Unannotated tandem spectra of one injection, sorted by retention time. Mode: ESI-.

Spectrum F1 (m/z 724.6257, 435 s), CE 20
300.197	999
301.197	273
724.619	139
282.179	109
146.061	102
578.287	92
329.226	75
131.036	37
170.994	37
187.063	35
148.059	34
328.228	33
423.419	33
136.914	31
144.046	29
338.819	27
425.406	26
253.133	26
391.353	26
301.269	23
330.242	23

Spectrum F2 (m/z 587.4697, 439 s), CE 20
587.472	999
585.457	82
476.471	42
559.484	31
153.016	30
475.453	27
559.455	20
449.470	18
497.470	17
476.438	16
569.451	16
179.002	16
475.951	11
515.482	11
180.011	9
193.013	8
560.470	8
122.040	8
474.500	8
543.507	7
541.468	7
561.494	6
332.113	6
152.014	5
190.022	5
457.447	5
433.472	5
542.471	5

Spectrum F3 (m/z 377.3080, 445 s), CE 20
377.306	999
195.171	626
155.148	238
359.301	187
196.180	177
223.172	166
224.171	152
223.160	132
156.151	104
153.124	90
237.183	82
221.148	73
375.445	71
259.167	64
118.996	62
109.027	59
222.161	57
281.287	55
154.129	51
209.900	42
225.183	40
325.295	37
216.878	35
229.778	35
195.226	33

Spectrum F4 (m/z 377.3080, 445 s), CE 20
195.176	999
221.136	983
205.160	348
223.170	333
155.146	313
223.185	192
153.133	179
221.152	157
156.147	141
223.150	141
349.318	123
179.137	119
177.163	114
371.981	114
197.181	85
171.141	83
196.155	83
359.283	77
331.203	75
148.150	60
109.937	56
147.045	56
317.289	52
221.175	48
134.035	46
326.760	46
221.212	44
221.258	44
169.160	42
336.304	42

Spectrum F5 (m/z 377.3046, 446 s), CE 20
377.300	999
195.174	399
155.144	361
171.137	129
155.135	91
359.296	62
207.913	58
223.171	55
161.064	52
223.157	48
147.039	41
196.176	39
223.213	37
282.292	27
197.153	24
221.151	24
250.160	24
279.255	21
180.157	19
108.023	17
111.082	17
360.310	17

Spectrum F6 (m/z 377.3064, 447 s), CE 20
195.172	999
377.307	807
221.153	416
223.164	280
196.179	192
153.115	157
155.148	155
197.199	150
321.185	139
359.307	135
106.043	112
171.145	105
109.030	90
281.277	80
217.135	71
154.139	57
137.024	52
361.795	32
224.217	31
205.159	29
153.130	28
360.312	26

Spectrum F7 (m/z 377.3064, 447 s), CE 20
377.309	999
195.173	852
223.171	567
195.183	378
155.146	332
151.117	226
221.151	171
171.148	147
360.298	138
223.154	109
221.168	101
109.028	94
222.160	92
110.040	85
147.045	74
224.188	67
153.130	62
181.147	58
177.160	51
179.149	46
120.057	42
221.085	42
196.173	41
191.023	35
205.160	34

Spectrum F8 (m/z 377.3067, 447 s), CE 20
377.310	999
223.172	404
195.175	391
221.157	238
177.165	230
224.175	120
153.131	97
155.141	89
182.176	75
261.181	72
167.132	50
154.139	48
157.147	45
225.234	45
118.922	43
161.057	40
156.145	33
359.289	33
223.216	32

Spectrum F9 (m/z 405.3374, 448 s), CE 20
405.340	999
251.204	289
183.172	239
223.208	237
223.176	222
196.181	184
221.147	157
195.175	130
252.216	89
155.143	73
224.178	71
310.060	54
226.934	51
195.147	50
177.163	42
387.320	42
249.187	40
360.304	38
199.172	36
389.316	35
181.162	33
274.183	33
153.125	26
169.157	25
360.325	25
156.152	22
205.197	22
171.137	20
198.112	20
179.140	20
377.347	20
310.315	19
309.307	18
222.188	17
196.850	15

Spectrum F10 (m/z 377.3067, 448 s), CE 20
195.173	999
223.173	706
197.145	391
221.151	248
359.301	228
155.141	196
221.166	192
207.173	116
155.148	108
109.023	104
222.157	96
123.052	75
109.032	64
171.145	58
197.165	52
178.900	48
197.910	44
153.128	39
162.056	39
127.111	37
122.038	35
224.177	35

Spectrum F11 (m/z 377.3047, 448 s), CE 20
195.174	999
377.299	635
223.175	503
153.130	360
221.147	261
155.141	192
170.166	125
133.061	123
336.339	72
155.157	65
109.024	63
196.179	63
281.281	60
154.130	56
181.158	54
278.179	54
359.290	47
195.074	45
197.150	42
169.161	40
174.961	40
309.288	40

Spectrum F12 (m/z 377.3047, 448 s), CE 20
377.309	999
195.179	678
155.142	394
221.152	256
359.296	249
223.164	219
196.180	211
224.174	209
171.148	204
223.177	171
117.080	110
161.063	70
221.129	70
281.285	66
124.050	61
147.046	59
205.158	59
153.125	45
265.231	45

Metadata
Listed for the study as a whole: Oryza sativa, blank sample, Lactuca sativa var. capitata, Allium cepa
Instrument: Waters Xevo G2 Q-Tof
Run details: tissue: shoot system; organism: Houttuynia cordata
Project: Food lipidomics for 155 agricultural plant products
